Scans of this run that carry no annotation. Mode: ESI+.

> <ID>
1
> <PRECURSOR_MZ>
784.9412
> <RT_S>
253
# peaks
337.252: 1675
462.265: 9771
463.268: 2737
480.278: 3755
481.278: 1132
498.285: 2036
502.256: 1060
520.270: 2607
538.280: 10000
539.283: 3162
$$$$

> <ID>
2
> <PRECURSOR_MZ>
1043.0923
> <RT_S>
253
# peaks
462.265: 8130
463.271: 2703
480.277: 7349
498.286: 7593
499.293: 2676
516.299: 5132
538.282: 10000
539.285: 2690
1031.595: 5596
1032.599: 3535
$$$$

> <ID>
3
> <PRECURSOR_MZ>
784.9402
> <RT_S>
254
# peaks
337.251: 1646
462.265: 8896
463.271: 3267
480.274: 4001
481.278: 1411
498.286: 2698
520.270: 2693
538.278: 10000
539.284: 3279
540.289: 1185
$$$$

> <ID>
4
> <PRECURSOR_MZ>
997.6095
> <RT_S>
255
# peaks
337.251: 1879
428.276: 6235
429.282: 1890
446.291: 2708
462.264: 10000
463.272: 3684
464.287: 2061
480.274: 4277
482.310: 1536
498.287: 2053
$$$$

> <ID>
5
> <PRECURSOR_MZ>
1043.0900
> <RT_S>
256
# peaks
446.287: 4043
462.268: 9399
463.275: 3362
464.298: 4080
480.277: 7827
498.289: 9683
499.291: 3325
516.298: 5425
538.280: 10000
1031.596: 3955
$$$$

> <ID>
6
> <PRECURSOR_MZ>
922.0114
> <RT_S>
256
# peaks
317.223: 553
335.235: 4099
353.244: 1512
371.256: 600
410.268: 3931
428.279: 5459
446.288: 10000
462.271: 955
464.297: 5396
922.014: 6392
$$$$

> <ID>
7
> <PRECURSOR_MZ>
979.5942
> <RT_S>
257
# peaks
337.251: 1494
428.278: 1202
446.288: 3162
462.265: 10000
463.269: 3098
464.296: 3813
465.302: 1048
480.276: 3750
481.280: 1130
498.287: 2046
$$$$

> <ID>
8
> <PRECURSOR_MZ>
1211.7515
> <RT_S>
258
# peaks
446.287: 2352
462.264: 1749
464.298: 10000
465.295: 3687
480.276: 2808
498.290: 4155
499.292: 1276
516.290: 2654
979.593: 2915
980.600: 2549
$$$$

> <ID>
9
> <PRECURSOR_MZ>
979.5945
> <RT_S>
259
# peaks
337.251: 1608
428.279: 1466
446.288: 3379
447.292: 931
462.267: 10000
463.270: 2830
464.298: 4373
465.301: 1410
480.277: 3525
498.288: 1373
$$$$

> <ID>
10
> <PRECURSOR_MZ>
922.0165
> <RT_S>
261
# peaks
337.256: 838
462.268: 3838
463.268: 1048
464.272: 662
480.279: 1074
481.283: 524
498.298: 463
554.243: 2030
555.248: 639
922.012: 10000
$$$$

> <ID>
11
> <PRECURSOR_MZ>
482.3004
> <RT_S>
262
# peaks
126.020: 7324
199.149: 5581
201.163: 5693
209.131: 8633
227.146: 10000
335.231: 9248
339.268: 6050
410.269: 6660
428.280: 5171
464.280: 7544
$$$$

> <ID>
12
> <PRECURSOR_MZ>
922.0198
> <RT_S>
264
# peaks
337.257: 385
410.270: 327
447.304: 326
462.269: 655
463.276: 410
464.290: 667
480.279: 947
554.246: 1320
555.241: 729
922.014: 10000
$$$$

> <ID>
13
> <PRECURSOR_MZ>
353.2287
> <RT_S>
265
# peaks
105.065: 718
133.099: 732
135.083: 565
145.102: 1046
147.121: 533
149.093: 591
159.116: 764
181.088: 790
215.148: 565
353.228: 10000
$$$$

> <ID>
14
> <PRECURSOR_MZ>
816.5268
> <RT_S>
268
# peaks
353.225: 1923
354.233: 649
412.284: 1116
428.267: 846
430.288: 801
468.268: 1199
486.279: 10000
487.285: 3640
488.295: 2915
489.297: 605
$$$$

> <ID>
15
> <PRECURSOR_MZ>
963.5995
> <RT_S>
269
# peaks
309.258: 925
355.261: 2003
428.278: 1396
446.289: 1015
464.296: 998
480.276: 7397
481.279: 2271
498.287: 10000
499.292: 3086
500.290: 1089
$$$$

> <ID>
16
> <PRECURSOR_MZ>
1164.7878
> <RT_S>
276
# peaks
412.282: 1606
430.294: 3052
431.299: 859
448.304: 2908
449.306: 814
466.315: 10000
467.319: 2832
931.627: 4255
932.630: 2524
933.636: 819
$$$$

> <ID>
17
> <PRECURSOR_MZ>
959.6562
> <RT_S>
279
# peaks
337.251: 1163
412.282: 1456
440.314: 10000
441.317: 3230
458.325: 5679
459.328: 1610
476.334: 4888
477.337: 1558
494.345: 9316
495.349: 2908
$$$$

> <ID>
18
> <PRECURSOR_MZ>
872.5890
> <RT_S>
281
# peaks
319.241: 628
337.251: 2795
338.256: 773
412.282: 10000
413.286: 2996
414.288: 479
430.293: 4827
431.295: 1375
448.303: 1162
466.311: 1205
$$$$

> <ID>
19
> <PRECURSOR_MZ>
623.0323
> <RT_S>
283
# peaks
393.968: 2259
413.975: 1684
415.973: 1517
455.985: 1943
475.992: 2242
477.989: 4008
540.006: 9908
541.006: 1389
558.015: 3362
623.031: 10000
$$$$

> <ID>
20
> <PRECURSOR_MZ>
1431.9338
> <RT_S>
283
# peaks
412.282: 1373
430.294: 2830
448.304: 2751
464.281: 1298
466.315: 10000
467.319: 2817
500.304: 3047
965.617: 5454
966.621: 3357
967.623: 1290
$$$$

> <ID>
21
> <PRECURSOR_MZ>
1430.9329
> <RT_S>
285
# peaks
412.282: 1262
430.296: 2876
448.303: 3096
464.280: 1176
466.315: 10000
467.319: 2798
500.303: 3516
931.630: 1197
965.618: 4792
966.620: 2881
$$$$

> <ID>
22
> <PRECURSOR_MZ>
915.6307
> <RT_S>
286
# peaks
337.251: 2241
412.282: 10000
413.286: 2998
414.298: 7461
415.302: 2173
430.293: 6211
431.296: 1788
432.307: 2961
448.303: 2081
466.314: 1979
$$$$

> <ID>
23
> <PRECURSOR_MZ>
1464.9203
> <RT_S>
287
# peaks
448.303: 1615
466.315: 8257
467.317: 2178
500.303: 5410
501.306: 1682
965.615: 10000
966.621: 6533
967.623: 2423
999.609: 2742
1000.613: 1622
$$$$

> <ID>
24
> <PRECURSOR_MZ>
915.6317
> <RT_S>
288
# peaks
337.251: 2435
412.283: 9634
413.285: 3416
414.297: 6133
430.294: 6631
431.298: 2135
432.305: 2131
448.304: 10000
449.307: 3193
466.318: 1720
$$$$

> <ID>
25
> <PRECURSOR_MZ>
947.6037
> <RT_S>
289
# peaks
309.256: 892
355.261: 1385
373.271: 885
412.281: 2147
430.293: 3186
431.295: 897
448.303: 10000
449.307: 2710
464.280: 1141
466.314: 2340
$$$$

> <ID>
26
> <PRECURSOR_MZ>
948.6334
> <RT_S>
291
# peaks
337.252: 2203
412.282: 8623
413.286: 2769
426.298: 3044
430.293: 8579
431.297: 2532
448.304: 5903
449.307: 1667
466.314: 10000
467.318: 2700
$$$$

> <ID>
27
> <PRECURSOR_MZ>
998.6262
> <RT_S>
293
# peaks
337.250: 1724
412.282: 10000
413.285: 3042
430.293: 8115
431.296: 1962
448.303: 3386
449.306: 941
464.282: 2101
466.316: 4546
467.322: 1636
$$$$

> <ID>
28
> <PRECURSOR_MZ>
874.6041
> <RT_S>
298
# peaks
337.251: 2273
338.254: 570
412.282: 10000
413.288: 3425
414.293: 625
430.293: 6050
431.299: 2004
448.303: 2129
449.306: 558
466.314: 1931
$$$$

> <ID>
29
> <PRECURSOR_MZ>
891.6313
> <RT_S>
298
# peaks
337.248: 1550
412.282: 9346
413.296: 4465
430.293: 9854
431.297: 4392
448.306: 5166
466.314: 10000
467.319: 3159
482.342: 1886
488.296: 4788
$$$$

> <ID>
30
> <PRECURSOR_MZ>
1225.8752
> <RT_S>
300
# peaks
355.261: 4841
356.266: 1311
373.271: 10000
374.275: 2561
391.283: 758
799.577: 734
800.577: 365
817.585: 2245
818.588: 1186
819.592: 331
$$$$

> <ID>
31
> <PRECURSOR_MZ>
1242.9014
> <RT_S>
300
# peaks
355.259: 2781
356.264: 894
373.272: 8774
374.277: 2367
391.285: 1080
426.320: 10000
427.326: 2556
431.276: 917
817.582: 3059
818.579: 1473
$$$$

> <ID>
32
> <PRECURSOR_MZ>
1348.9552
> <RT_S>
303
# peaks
414.298: 6021
415.301: 1655
432.309: 10000
433.312: 2837
434.315: 435
450.319: 7344
451.323: 2102
899.637: 2715
900.641: 1665
901.644: 490
$$$$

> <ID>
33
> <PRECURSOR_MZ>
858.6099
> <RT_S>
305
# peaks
339.267: 750
412.285: 1907
413.292: 1021
414.299: 10000
415.301: 2891
430.296: 1964
431.301: 819
432.308: 2532
433.311: 612
450.323: 875
$$$$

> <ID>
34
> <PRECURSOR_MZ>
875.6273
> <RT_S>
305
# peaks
412.284: 5063
413.294: 2649
414.298: 10000
415.304: 2981
430.293: 3293
431.300: 2269
432.309: 3840
450.320: 4163
451.326: 1373
470.289: 1819
$$$$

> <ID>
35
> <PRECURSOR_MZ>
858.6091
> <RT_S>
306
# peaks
321.255: 381
339.265: 916
414.298: 10000
415.303: 2905
416.305: 500
432.309: 1886
433.310: 468
450.319: 1003
451.326: 302
$$$$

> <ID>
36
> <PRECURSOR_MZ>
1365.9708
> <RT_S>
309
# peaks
414.299: 2700
430.293: 887
432.309: 3049
433.313: 801
448.304: 917
450.319: 10000
451.324: 2891
466.314: 2759
467.317: 912
472.302: 995
$$$$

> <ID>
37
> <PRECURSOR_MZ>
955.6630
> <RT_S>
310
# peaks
377.279: 2145
414.302: 6758
432.309: 1959
452.314: 10000
453.315: 3159
470.325: 7549
471.327: 3140
488.298: 8306
489.311: 5420
506.342: 2391
$$$$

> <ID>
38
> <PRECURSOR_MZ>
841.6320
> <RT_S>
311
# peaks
339.265: 1982
356.293: 7451
357.294: 1826
374.303: 1218
391.243: 1256
414.298: 10000
415.301: 3093
431.274: 1230
432.304: 1793
433.283: 1335
$$$$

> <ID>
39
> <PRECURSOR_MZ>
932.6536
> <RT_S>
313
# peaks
412.283: 5142
413.301: 10000
414.301: 5103
430.293: 3477
431.312: 9131
432.314: 3406
448.303: 1295
450.320: 1407
466.314: 1912
484.362: 1385
$$$$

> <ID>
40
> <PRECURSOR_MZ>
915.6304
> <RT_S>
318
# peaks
184.072: 1868
337.251: 1438
412.283: 6719
413.287: 2108
414.299: 10000
415.300: 2563
430.293: 4109
432.307: 2375
450.320: 2362
466.314: 1252
$$$$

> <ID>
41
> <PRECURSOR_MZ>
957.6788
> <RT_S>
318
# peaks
414.298: 5088
454.327: 10000
455.335: 3533
472.339: 8027
473.340: 2817
488.297: 8335
489.305: 3779
490.298: 2145
508.361: 1497
510.279: 1554
$$$$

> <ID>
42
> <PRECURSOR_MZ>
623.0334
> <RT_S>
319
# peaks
393.969: 1831
413.977: 1244
415.970: 1361
455.986: 1788
475.992: 2318
477.989: 3892
540.005: 10000
541.011: 1232
558.016: 2981
623.032: 9765
$$$$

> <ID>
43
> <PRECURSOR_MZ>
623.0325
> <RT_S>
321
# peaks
393.970: 2115
413.976: 1307
415.978: 1271
455.979: 1676
475.992: 2420
477.988: 3738
540.005: 9328
541.010: 1226
558.016: 3557
623.033: 10000
$$$$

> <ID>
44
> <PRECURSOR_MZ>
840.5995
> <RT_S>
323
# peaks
339.269: 1201
391.243: 734
393.258: 945
414.299: 10000
415.301: 2671
416.295: 486
432.305: 1987
450.319: 915
472.301: 876
488.296: 975
$$$$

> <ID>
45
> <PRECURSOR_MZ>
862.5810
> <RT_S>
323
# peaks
184.071: 1443
339.271: 971
413.266: 1025
414.298: 4861
415.299: 1782
468.302: 990
469.313: 1102
472.301: 10000
473.304: 2876
488.298: 1210
$$$$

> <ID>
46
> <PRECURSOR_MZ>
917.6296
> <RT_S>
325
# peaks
104.107: 1384
184.074: 3110
412.284: 1456
414.297: 1469
415.303: 624
430.291: 806
450.298: 557
468.307: 10000
469.311: 2505
472.303: 857
$$$$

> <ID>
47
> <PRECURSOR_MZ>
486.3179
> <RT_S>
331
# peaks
184.075: 1201
199.146: 1340
209.131: 1266
227.138: 1807
337.253: 2781
338.257: 1595
412.282: 2852
413.269: 3516
470.291: 1660
486.317: 10000
$$$$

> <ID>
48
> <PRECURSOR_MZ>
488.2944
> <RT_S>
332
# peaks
184.073: 1340
339.258: 217
413.251: 1058
414.253: 308
429.239: 232
431.215: 396
470.277: 1201
471.298: 419
486.316: 489
488.297: 10000
$$$$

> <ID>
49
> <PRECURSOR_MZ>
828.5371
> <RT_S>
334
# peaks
104.107: 3660
146.981: 522
457.231: 9258
458.232: 2090
459.232: 356
516.303: 10000
517.307: 2808
518.307: 438
$$$$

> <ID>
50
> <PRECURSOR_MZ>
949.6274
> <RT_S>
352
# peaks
104.108: 712
184.073: 8076
185.076: 455
478.328: 549
496.337: 10000
497.341: 2773
498.341: 421
$$$$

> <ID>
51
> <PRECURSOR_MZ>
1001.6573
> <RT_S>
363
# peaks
104.107: 1782
184.072: 2903
482.358: 5293
483.362: 1166
504.342: 569
522.353: 10000
523.357: 2715
524.365: 468
$$$$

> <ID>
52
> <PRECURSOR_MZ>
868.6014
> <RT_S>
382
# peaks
104.106: 1346
146.981: 2979
341.302: 1443
485.260: 901
487.279: 7632
488.280: 2145
544.333: 992
546.350: 10000
547.350: 3267
548.350: 632
$$$$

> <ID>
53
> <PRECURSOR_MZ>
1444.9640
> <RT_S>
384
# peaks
341.302: 340
464.311: 551
482.321: 10000
483.324: 2600
484.326: 481
963.642: 1066
964.643: 511
$$$$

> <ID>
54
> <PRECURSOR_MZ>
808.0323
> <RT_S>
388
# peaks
104.105: 3638
133.085: 4604
177.110: 5229
184.072: 2135
247.203: 2803
291.231: 4614
487.278: 3235
546.352: 10000
547.356: 3547
793.528: 2629
$$$$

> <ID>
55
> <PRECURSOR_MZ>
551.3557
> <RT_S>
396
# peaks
104.107: 1940
116.068: 361
125.000: 398
184.073: 10000
185.075: 546
341.304: 561
551.353: 6484
$$$$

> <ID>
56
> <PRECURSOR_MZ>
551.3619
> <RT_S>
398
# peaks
104.107: 1157
184.072: 10000
185.074: 521
367.315: 410
$$$$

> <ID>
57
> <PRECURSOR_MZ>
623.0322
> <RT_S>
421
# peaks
331.953: 1572
393.969: 2370
413.979: 1537
415.968: 1449
455.989: 2043
475.986: 1899
477.988: 4004
540.007: 9612
558.014: 3201
623.030: 10000
$$$$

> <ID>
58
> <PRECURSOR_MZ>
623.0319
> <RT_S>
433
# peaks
351.959: 1726
393.968: 1789
413.974: 1434
415.968: 1543
455.985: 1559
475.999: 2489
477.986: 3844
540.006: 9978
558.012: 2580
623.034: 10000
$$$$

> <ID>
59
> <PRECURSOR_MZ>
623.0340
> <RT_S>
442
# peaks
393.967: 2422
413.978: 1191
415.978: 1459
455.987: 2656
475.986: 1845
477.988: 4674
540.009: 10000
541.002: 1159
558.014: 2563
623.033: 10000
$$$$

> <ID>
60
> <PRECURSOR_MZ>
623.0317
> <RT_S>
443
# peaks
393.967: 1862
413.979: 1883
415.973: 1515
455.985: 1829
475.990: 2396
477.987: 3411
540.008: 10000
541.009: 1501
558.016: 2772
623.033: 9680
$$$$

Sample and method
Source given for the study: animalia
MS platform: maXis
Preparation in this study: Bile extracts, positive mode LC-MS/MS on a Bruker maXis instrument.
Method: positive mode LC-MS/MS, maXis
Material: bile
Project: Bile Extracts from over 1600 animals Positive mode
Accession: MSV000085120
